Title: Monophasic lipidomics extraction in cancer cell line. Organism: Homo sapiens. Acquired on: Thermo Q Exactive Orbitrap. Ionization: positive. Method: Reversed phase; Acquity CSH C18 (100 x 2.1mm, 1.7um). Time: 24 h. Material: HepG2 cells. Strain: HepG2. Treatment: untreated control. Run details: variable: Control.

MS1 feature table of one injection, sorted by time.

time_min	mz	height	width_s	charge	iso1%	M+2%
10.31	263.270	4.2e5	26	-	-	-
10.31	683.503	2.6e5	4	1	46	-
10.32	770.652	2.3e6	5	1	53	14
10.32	793.638	3.6e5	8	-	-	-
10.32	424.364	3.3e5	216	-	-	-
10.32	752.642	3.3e5	4	1	66	-
10.33	775.670	4.2e6	5	1	49	12
10.33	662.573	3.3e6	7	1	47	11
10.33	780.592	2.4e6	5	1	51	15
10.33	632.599	1.4e6	5	1	48	10
10.33	730.576	7.5e5	5	1	40	-
10.33	802.574	5.5e5	5	1	50	-
10.33	806.607	4.2e5	5	1	45	-
10.33	614.589	3.5e5	4	1	45	-
10.33	732.650	3.2e5	3	-	-	-
10.34	922.292	4.2e6	4	1	83	77
10.34	785.235	9.4e5	4	1	70	73
10.34	688.588	8.5e5	4	1	56	-
10.34	1114.676	7.8e5	4	1	63	28
10.34	810.603	7.5e5	5	1	53	-
10.34	606.583	6.9e5	5	-	-	-
10.34	719.704	4.9e5	2	1	43	-
10.34	949.302	2.8e5	2	1	63	-
10.34	588.574	2.7e5	5	-	-	-
10.34	994.717	4.6e6	4	1	59	20
10.34	1151.579	1.1e6	7	1	50	30
10.34	1173.564	8.8e5	7	1	56	-
10.34	954.722	7.2e5	5	1	62	-
10.34	828.300	4.2e5	4	1	79	65
10.34	1075.583	3.6e5	6	1	69	-
10.36	955.624	1.8e6	6	1	53	19
10.36	1053.602	1.2e6	7	1	58	18
10.36	1047.587	7.8e5	6	1	54	-
10.36	1145.561	7.3e5	6	1	48	-
10.36	748.588	3.3e5	7	1	46	-
10.36	872.744	3.2e5	4	-	-	-
10.36	1167.545	3.1e5	7	1	77	-
10.36	1002.106	2.8e5	3	-	-	-
10.36	1069.570	2.4e5	4	-	-	-
10.38	851.640	1.3e6	6	1	57	32
